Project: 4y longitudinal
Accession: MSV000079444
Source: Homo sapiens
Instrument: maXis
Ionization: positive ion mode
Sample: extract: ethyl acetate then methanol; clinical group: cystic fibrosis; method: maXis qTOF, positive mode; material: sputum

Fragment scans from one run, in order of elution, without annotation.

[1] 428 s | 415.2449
107.0879	42
109.0972	52
142.0266	92
142.9360	45
146.0887	46
172.0769	46
184.0827	45
237.1333	41
252.9487	46
286.1917	41
288.6862	43
303.1462	44
312.2903	44
332.2559	51
341.1505	45
344.7516	100
357.1060	59
357.7939	53
374.2218	41
376.1757	43
398.3180	43
413.2631	59

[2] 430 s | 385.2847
109.1013	47
116.0218	59
121.0634	44
126.0358	43
157.9218	54
162.0638	56
170.9999	44
172.9424	47
177.9993	52
184.0773	61
185.1567	43
205.1103	50
210.9980	55
244.2603	70
245.9054	42
270.2738	100
294.3213	42
315.1718	42
315.2389	44
318.9315	61
324.3253	89
341.1615	92

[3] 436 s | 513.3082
98.9839	9
104.1077	8
121.0614	10
135.1181	13
155.0079	20
173.0208	8
178.0098	11
181.0281	7
190.1037	10
217.0422	7
230.0890	8
265.2179	8
267.1091	8
267.2726	9
285.8250	8
296.1934	8
341.3039	100
342.3083	14
343.3156	11
368.8141	7
471.2891	12
481.8103	8

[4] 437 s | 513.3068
95.0884	17
104.1097	25
111.0790	11
112.1188	11
113.1359	12
155.0065	22
157.1108	13
172.9451	14
184.0713	16
197.0136	14
268.7528	14
286.3073	20
305.0532	12
320.8094	12
341.3064	100
342.3108	50
343.3085	13
348.9508	11
349.1923	12
357.2601	12
369.7657	12
466.4373	11

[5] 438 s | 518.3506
95.0836	11
109.1007	14
122.0281	10
129.1013	10
142.0248	18
155.0151	19
164.1513	11
166.1649	11
173.0289	12
184.0990	10
208.2146	10
218.0807	10
333.7220	13
340.0976	10
346.3443	100
347.3499	22
361.2173	13
364.3534	32
364.6757	11
381.2591	15
406.9840	10
444.3234	10

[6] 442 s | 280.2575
95.0840	21
98.0446	13
98.1096	17
107.0489	18
110.1088	13
111.1189	12
123.0801	12
123.1154	12
134.1054	15
149.0239	100
150.0200	16
151.1081	13
168.9883	12
184.1178	14
194.9205	16
195.0537	16
202.0493	15
211.0443	11
221.1064	12
255.9777	12
263.2498	11
264.0601	11

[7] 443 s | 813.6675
115.0729	8
146.0935	11
184.0739	100
184.1258	8
185.0767	14
186.0789	8
199.1403	8
204.0836	7
215.0492	7
268.2152	7
274.1053	10
295.1747	7
298.2125	7
347.2444	7
401.2719	7
465.2615	7
509.8105	7
518.3444	8
552.2861	10
742.4657	7
752.4079	7
811.6078	7

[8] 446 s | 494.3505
98.0978	11
137.1365	13
184.0700	15
195.0372	10
199.1123	10
205.1075	13
215.1280	10
218.8888	10
239.0897	10
289.8124	9
301.1418	10
302.8210	12
322.3471	100
323.3469	35
338.0838	12
340.3579	45
341.3540	15
357.9633	10
359.2586	10
414.3169	10
420.3259	21
447.2719	10

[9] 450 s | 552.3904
104.1055	35
111.0435	16
135.1159	15
155.0095	16
157.0261	15
173.0184	14
181.1005	15
184.0744	100
185.0802	17
238.0313	14
251.0329	16
264.2735	19
275.2059	13
295.1851	14
297.9620	14
301.7079	16
343.1403	14
369.3370	17
385.2135	16
419.1876	15
507.2818	14
534.3508	15

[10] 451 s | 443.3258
113.0978	15
121.0995	12
138.0577	13
138.9727	13
170.1820	13
173.0942	15
175.1144	12
184.0714	12
228.0625	14
245.2294	12
254.2819	10
295.2227	11
295.9850	16
318.2186	14
329.2042	14
333.6710	14
344.2351	10
353.1158	10
357.2301	11
399.3784	13
407.1202	11
443.3307	100

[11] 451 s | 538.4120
104.1060	100
119.0830	12
124.0792	12
128.0822	17
128.1452	13
149.0160	12
184.0751	45
273.1516	12
285.1500	11
293.2207	13
294.3157	14
305.2360	12
327.1403	13
365.3327	13
395.3560	27
396.3548	15
403.7892	14
413.7424	11
441.8137	12
441.8471	12
447.2929	14
535.3064	14

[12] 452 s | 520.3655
155.0102	34
236.2371	15
239.0878	11
254.0219	9
263.1305	10
278.2887	11
279.1949	9
328.2380	11
348.3624	100
349.1970	13
349.3047	14
349.3620	24
350.3749	10
366.3736	30
367.3737	19
371.7912	9
446.3470	10
446.8010	10
474.3068	11
475.3112	18
493.3927	9
503.3746	9

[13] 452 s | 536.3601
104.1068	100
125.0004	25
134.9911	8
149.0208	9
151.0080	7
155.0070	13
171.0156	10
181.0363	8
184.0718	31
216.0710	9
258.2733	8
303.3159	10
318.9070	11
331.1262	9
338.0910	7
375.2689	7
395.3522	29
395.8221	11
396.3552	9
398.3658	7
413.7181	7
464.8543	9

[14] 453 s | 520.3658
101.0700	5
111.0790	6
129.1012	5
135.1158	7
136.0208	6
142.0246	11
155.0119	12
173.0157	8
184.0726	7
236.1759	6
254.0204	5
266.2617	6
348.3614	100
349.3656	32
350.3632	6
366.3731	22
385.1821	5
443.2941	5
446.3382	9
447.3359	6
475.3102	6
502.3596	7

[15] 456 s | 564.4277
104.1060	100
105.1110	16
121.1049	9
125.0005	13
147.1167	8
149.0241	14
166.0982	10
184.0725	32
210.0865	8
239.0909	11
259.1720	7
265.1405	8
267.2003	7
282.2832	9
283.2673	7
286.3148	9
307.2663	8
321.2441	9
373.1304	9
381.2123	9
396.3088	9
503.2941	10

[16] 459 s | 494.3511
98.9813	4
142.0262	2
155.0100	9
184.0737	3
198.0519	2
322.2317	2
322.3457	100
323.3488	30
324.3529	4
340.3573	26
341.3575	10
420.3184	9
476.3439	5

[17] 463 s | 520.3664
95.0858	3
98.9817	3
109.1011	3
142.0265	7
155.0096	14
236.2351	2
348.3619	100
349.3636	29
350.3665	4
366.3714	40
367.3723	11
446.3370	7
502.3680	5
503.3712	4
504.3616	2
520.3734	8

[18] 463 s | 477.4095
95.0845	66
118.0891	49
133.1011	63
166.0699	49
184.0738	47
192.0937	46
193.0760	42
195.1203	55
203.1586	59
210.0762	43
242.1905	45
256.2608	43
308.0958	41
320.2681	60
326.1949	46
337.2067	100
401.8016	43
405.3286	53
406.3422	41
423.8410	74
452.8351	55
475.4205	43

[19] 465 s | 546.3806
130.1129	14
137.0501	13
151.1495	14
155.0088	22
173.0783	13
177.9938	17
179.1735	15
182.1909	12
188.0831	16
245.1108	15
262.2536	15
263.1297	15
283.1688	19
338.2076	14
374.3761	100
375.3778	20
384.2186	13
392.3845	25
393.3969	21
465.7930	13
472.3524	24
501.3233	22

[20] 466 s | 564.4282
98.9759	3
103.9526	3
104.1065	100
105.1097	7
124.0768	3
124.9991	20
131.0262	3
149.0251	5
149.1274	3
155.0167	3
162.1320	3
181.0242	5
184.0742	34
185.0780	3
192.9598	3
240.0971	3
286.3102	4
351.2234	3
451.2284	3
458.9864	3
546.4207	4
561.3401	3

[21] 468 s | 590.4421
95.0845	6
104.1060	100
120.0831	6
125.0038	12
135.1204	6
155.0069	6
184.0736	33
235.0283	7
236.2400	6
258.2868	9
286.3081	18
286.7232	6
291.1710	6
311.2202	8
329.1953	6
336.2507	6
359.1640	7
377.2677	6
528.3409	6
529.3568	8
588.4420	6
590.4484	32

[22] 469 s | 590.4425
104.1062	100
122.1048	7
124.0393	6
124.9356	6
140.9084	6
145.0691	6
177.1673	6
181.0255	10
184.0746	29
185.0812	8
191.1085	7
223.1660	6
240.0814	6
260.1266	7
286.3092	9
335.1597	6
355.1249	8
384.2034	9
531.2436	6
531.3032	9
575.4526	6
588.4402	9

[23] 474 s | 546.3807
95.0861	8
109.1022	5
110.1029	5
119.0869	8
121.0997	8
134.0757	6
135.1530	6
142.0272	7
149.1315	8
155.0097	15
205.1969	5
237.0754	5
239.0930	6
262.2488	9
374.3773	100
375.3796	19
392.3884	31
393.3908	16
472.3510	12
528.3799	23
529.3906	6
546.3841	20

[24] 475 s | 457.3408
102.0660	69
104.1273	98
135.1160	94
137.0947	79
144.1010	68
149.1374	91
154.1049	80
169.2108	67
177.1754	100
182.1027	72
186.0738	99
195.0789	91
201.1235	76
217.0396	71
289.1630	65
329.2188	65
339.2585	66
353.2393	82
357.2266	66
363.2192	68
401.3081	68
413.2979	71

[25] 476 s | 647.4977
124.9983	3
184.0728	100
185.0769	4
186.0700	2
264.2703	4
286.3096	3
327.2152	10
328.2169	2
329.2206	2
343.1944	21
344.2007	5
345.2288	6
349.2161	2
361.2040	15
362.2081	3
363.2370	3
363.7573	2
365.2620	2
506.3464	2

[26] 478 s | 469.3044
102.0840	7
120.0679	11
133.0988	7
164.9188	9
167.0784	8
211.0529	7
236.2370	7
266.1450	7
267.1190	11
284.0732	7
299.1093	8
299.1927	7
301.0933	8
314.7061	8
318.8039	8
324.2122	8
346.3335	7
411.2748	9
422.7989	9
428.8086	7
441.5168	7
469.3114	100

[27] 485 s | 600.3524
122.0236	14
126.0549	34
127.0413	14
138.0545	100
144.0685	16
168.0650	69
177.1131	16
186.0753	37
204.0880	56
205.0903	15
236.2354	31
264.2643	16
286.3120	21
323.1920	19
363.2210	17
366.1436	32
385.1082	17
406.6951	16
474.4688	14
475.4582	23
481.1171	14
492.4740	41

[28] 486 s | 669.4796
99.0414	11
121.1051	14
123.1199	13
125.0045	13
137.1085	14
176.9954	11
184.0729	100
225.1010	12
264.2682	20
277.1357	11
286.2961	11
289.2169	12
303.8148	14
315.2779	12
391.3136	12
413.2644	12
486.4305	43
487.4309	29
531.3721	11
569.3448	13
610.4189	50
611.4222	18

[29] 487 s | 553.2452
119.0851	57
120.0875	52
123.1198	53
133.0851	54
135.1228	59
142.0957	50
183.1424	65
184.9469	63
226.2521	59
230.0831	58
239.0662	66
258.2860	57
282.3165	49
286.3073	57
301.2185	50
325.1007	78
331.2135	100
333.2508	57
361.2245	50
417.9872	54
420.4570	50
547.3543	55

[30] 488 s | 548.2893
98.9741	18
105.0748	22
119.0856	100
120.0919	15
124.0880	16
129.0538	14
133.0647	16
133.1080	16
135.0780	22
142.9693	19
144.0793	20
160.0804	16
165.0977	18
184.0737	19
235.1534	16
237.0231	17
263.1281	19
309.2032	14
331.2076	14
333.2424	14
335.2890	14
385.2212	16
